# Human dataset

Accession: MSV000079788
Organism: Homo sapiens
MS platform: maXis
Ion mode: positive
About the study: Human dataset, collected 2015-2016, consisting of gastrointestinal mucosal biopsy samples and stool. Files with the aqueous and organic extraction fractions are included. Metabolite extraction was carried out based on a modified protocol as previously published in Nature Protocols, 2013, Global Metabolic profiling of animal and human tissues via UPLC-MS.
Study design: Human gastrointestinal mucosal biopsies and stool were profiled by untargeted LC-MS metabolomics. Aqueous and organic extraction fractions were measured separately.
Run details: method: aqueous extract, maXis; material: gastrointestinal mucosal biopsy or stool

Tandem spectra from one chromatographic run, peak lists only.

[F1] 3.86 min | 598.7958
110.071 52
120.082 23
129.101 31
141.068 24
153.067 19
157.133 44
159.074 26
185.092 23
187.068 100
209.102 36
209.140 46
215.137 24
216.096 24
258.109 87
285.158 20
308.168 44
343.195 25
370.171 51
441.207 41
442.207 29
493.243 24
567.294 24

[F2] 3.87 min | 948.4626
110.069 17
136.074 13
159.074 17
169.101 14
173.126 15
187.107 15
204.089 25
217.078 15
227.066 44
245.074 20
258.109 19
276.116 13
288.121 16
301.150 25
316.113 100
330.148 13
369.136 14
386.179 13
387.149 49
388.149 14
814.899 13
878.413 14

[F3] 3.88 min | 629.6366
102.055 22
110.072 57
120.079 29
129.102 31
136.074 25
148.059 59
159.090 100
173.090 20
173.126 19
187.086 27
201.088 15
211.107 15
211.147 20
240.134 16
261.145 23
265.114 20
269.118 17
355.176 18
372.204 16
386.183 22
394.187 15
576.331 19

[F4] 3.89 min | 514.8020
110.070 100
120.078 38
121.084 33
127.086 26
129.102 24
152.058 28
155.077 32
156.080 27
159.073 27
159.089 36
169.105 33
177.088 24
184.106 36
187.104 27
194.089 28
201.121 33
212.102 41
217.082 30
283.137 33
330.125 47
356.161 27
362.098 24

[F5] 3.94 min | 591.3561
101.070 14
110.069 20
120.079 17
129.101 43
133.085 100
136.074 13
156.077 14
168.099 14
172.108 13
175.094 16
177.111 62
178.115 22
185.092 14
201.123 20
213.085 20
219.080 18
221.137 16
226.117 44
244.128 25
442.246 15
481.242 14
530.191 15

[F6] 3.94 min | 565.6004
110.073 10
120.079 19
129.102 100
130.084 11
136.075 22
159.113 13
185.093 14
187.106 19
197.127 19
209.090 11
213.086 31
215.099 13
215.140 24
216.140 11
226.115 23
227.124 15
240.133 15
244.127 17
262.137 23
344.123 12
373.165 14
409.208 16

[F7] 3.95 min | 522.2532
102.057 23
110.071 100
120.081 55
129.101 31
136.074 41
147.110 21
195.088 18
199.105 24
201.120 27
212.116 17
213.097 52
226.151 32
235.113 25
236.120 24
237.126 69
244.167 18
257.139 20
284.141 19
301.185 18
352.175 20
369.146 17
400.159 23

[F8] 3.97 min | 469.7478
103.058 31
110.070 99
120.080 69
121.084 32
130.047 26
147.111 28
169.099 34
176.107 42
183.110 24
197.129 27
209.101 58
221.126 31
223.158 41
227.102 48
230.111 24
249.125 39
262.135 57
280.139 100
281.142 24
296.128 25
328.139 23
335.679 27

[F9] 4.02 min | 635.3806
110.072 21
120.056 14
120.079 23
129.101 29
131.066 16
133.085 93
136.073 16
155.084 20
162.098 13
177.110 100
199.103 17
201.122 30
215.134 13
226.118 20
265.163 17
284.123 21
303.167 15
355.186 17
396.782 19
500.289 23
543.296 15
621.347 14

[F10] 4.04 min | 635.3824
110.070 27
117.065 14
120.080 19
129.102 13
131.068 19
133.086 100
136.076 13
156.074 15
175.100 12
177.111 49
178.111 11
201.108 13
201.124 20
215.142 13
221.136 24
235.102 16
240.139 12
283.178 13
397.713 10
471.205 10
481.265 11
500.261 11

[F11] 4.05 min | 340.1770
110.069 49
133.084 76
136.076 47
144.074 76
157.104 47
157.131 50
163.031 54
168.995 50
177.111 55
180.936 56
236.840 54
240.118 53
274.141 56
285.059 49
313.203 59
316.159 79
329.141 56
331.172 50
332.181 53
337.665 77
338.169 78
340.180 100

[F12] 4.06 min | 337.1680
100.990 35
110.070 35
129.101 27
133.088 29
139.047 28
145.017 24
156.075 31
174.073 45
183.077 31
189.040 48
207.055 24
230.100 38
233.072 100
240.108 22
249.115 33
251.081 57
262.122 22
277.092 23
315.158 36
315.671 21
321.121 23
337.167 71

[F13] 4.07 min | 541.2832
110.071 56
120.081 26
129.102 67
141.066 47
147.076 21
156.075 24
157.092 23
157.133 31
159.076 56
181.108 28
187.070 93
201.122 22
209.103 50
212.101 34
216.098 35
227.114 21
255.142 100
258.107 61
285.150 27
287.133 35
326.179 26
327.181 22

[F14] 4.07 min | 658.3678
110.072 7
120.080 4
129.103 6
130.091 4
159.091 6
167.076 4
181.094 5
185.055 4
199.110 4
215.142 4
233.138 4
312.192 4
315.149 5
355.232 4
402.081 6
404.073 4
412.288 4
414.230 5
430.714 4
442.756 5
637.308 5
658.369 100

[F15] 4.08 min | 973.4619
147.075 11
157.135 8
169.097 11
185.131 9
218.112 11
300.137 6
315.165 100
316.167 24
317.166 8
344.142 11
415.179 16
446.204 17
482.256 7
500.266 12
528.266 20
546.220 13
583.307 9
631.304 10
659.307 17
660.301 10
827.391 9
973.458 16

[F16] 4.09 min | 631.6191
110.071 100
120.080 38
127.050 26
129.101 41
133.060 27
133.085 26
136.074 23
155.044 47
172.071 51
213.051 42
213.087 22
215.101 29
230.079 23
231.090 27
266.118 32
269.087 25
270.074 25
285.131 33
287.098 28
323.134 46
341.144 45
356.168 40

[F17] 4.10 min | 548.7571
104.053 16
110.071 35
129.101 30
146.118 36
147.111 19
166.060 15
167.080 30
173.128 24
181.107 38
187.107 29
192.076 25
201.124 16
209.102 100
210.105 25
212.100 20
217.156 15
235.123 17
238.118 46
288.082 20
308.171 18
351.202 24
538.221 24

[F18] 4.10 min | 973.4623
147.076 19
184.064 8
185.127 9
218.118 19
300.149 15
315.165 100
316.171 20
344.142 8
415.179 30
446.211 16
453.185 9
500.271 9
501.196 9
528.265 18
529.257 10
546.265 8
583.299 9
641.293 9
659.308 13
660.301 13
661.288 10
973.464 14

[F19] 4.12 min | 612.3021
101.070 5
110.071 30
120.080 15
129.102 5
130.086 5
136.075 19
147.112 7
166.060 13
192.101 8
207.123 11
235.118 24
237.123 100
238.125 15
246.180 6
257.139 5
265.117 30
285.134 5
382.182 5
400.160 5
474.907 5
497.210 6
589.329 8

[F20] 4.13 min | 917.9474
120.080 15
166.061 11
207.124 14
235.118 30
237.123 70
246.179 15
265.117 67
266.119 17
382.185 9
412.185 14
445.274 9
589.272 9
589.326 14
663.332 14
663.833 13
711.858 51
712.358 35
712.859 14
713.365 11
785.390 19
785.896 17
917.947 100

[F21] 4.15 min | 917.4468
120.079 21
129.102 23
147.113 22
166.060 37
207.122 31
235.117 58
236.121 17
237.121 99
238.126 22
246.180 25
265.117 100
266.119 28
412.181 29
497.207 16
663.329 18
663.834 17
711.858 68
712.356 57
712.856 49
785.390 18
785.899 17
917.449 97

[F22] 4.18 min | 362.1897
133.087 75
145.092 51
156.203 44
166.098 46
172.087 46
173.126 83
177.113 62
187.048 47
189.042 46
201.106 45
207.056 82
208.068 43
251.079 51
251.165 45
318.103 53
321.120 52
337.677 45
341.660 50
359.263 44
359.685 71
359.727 47
362.189 100

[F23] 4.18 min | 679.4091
102.057 18
120.079 27
129.101 25
133.085 100
136.072 24
141.100 20
147.076 22
155.082 20
159.090 17
175.095 24
177.111 49
187.148 16
197.123 20
201.120 16
213.085 17
235.121 27
237.122 28
251.104 19
260.082 32
287.144 17
325.154 21
334.663 17

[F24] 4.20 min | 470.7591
110.071 7
120.080 100
121.084 10
129.102 15
130.085 9
147.112 19
171.114 10
173.128 7
181.097 19
185.091 11
207.112 15
230.151 11
233.162 37
245.125 7
248.159 21
261.157 8
282.143 11
318.165 10
331.183 6
349.208 15
446.257 37
447.267 6

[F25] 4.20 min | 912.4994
115.086 22
127.084 24
155.081 56
169.132 28
223.143 22
252.132 60
266.182 25
294.177 46
323.207 37
324.204 33
351.202 58
438.239 21
510.253 20
567.273 27
568.276 23
662.350 26
664.353 20
680.360 77
681.360 37
793.446 67
794.447 41
912.501 100

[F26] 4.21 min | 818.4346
129.102 32
141.101 26
171.075 25
195.074 35
211.145 37
213.085 50
233.135 27
240.134 29
241.081 57
244.129 30
259.085 31
270.143 27
282.183 38
342.127 92
343.132 41
360.134 60
413.165 100
414.165 29
431.172 26
466.224 32
602.844 38
612.333 56

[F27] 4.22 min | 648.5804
120.078 33
129.103 34
130.062 27
136.078 28
142.126 22
157.132 100
159.090 35
185.090 39
185.128 78
186.126 34
188.071 37
200.137 29
213.085 70
227.097 20
235.116 22
305.149 22
323.152 23
445.194 24
451.723 21
470.188 29
493.716 36
553.249 44

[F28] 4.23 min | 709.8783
129.101 27
130.049 35
147.076 38
157.096 66
171.112 22
183.148 30
185.091 100
186.121 22
198.120 17
199.108 24
211.144 20
230.114 27
248.123 68
280.164 21
298.174 63
345.176 83
346.179 16
417.249 23
445.241 32
446.247 21
459.214 35
636.337 20

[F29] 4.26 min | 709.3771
110.070 16
129.102 40
130.049 46
147.076 84
157.095 100
171.113 37
183.146 43
185.091 75
186.121 24
199.109 25
211.140 25
248.124 49
280.164 19
298.175 75
345.175 93
346.178 17
417.247 37
445.240 29
459.215 26
537.284 17
563.300 18
577.288 17

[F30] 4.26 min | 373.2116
102.072 15
117.092 22
124.084 14
133.086 100
144.075 26
146.089 15
165.057 13
177.112 36
178.068 15
183.079 14
190.124 13
210.751 13
221.137 19
228.983 13
243.114 14
246.914 17
264.163 12
286.985 13
293.940 13
319.995 16
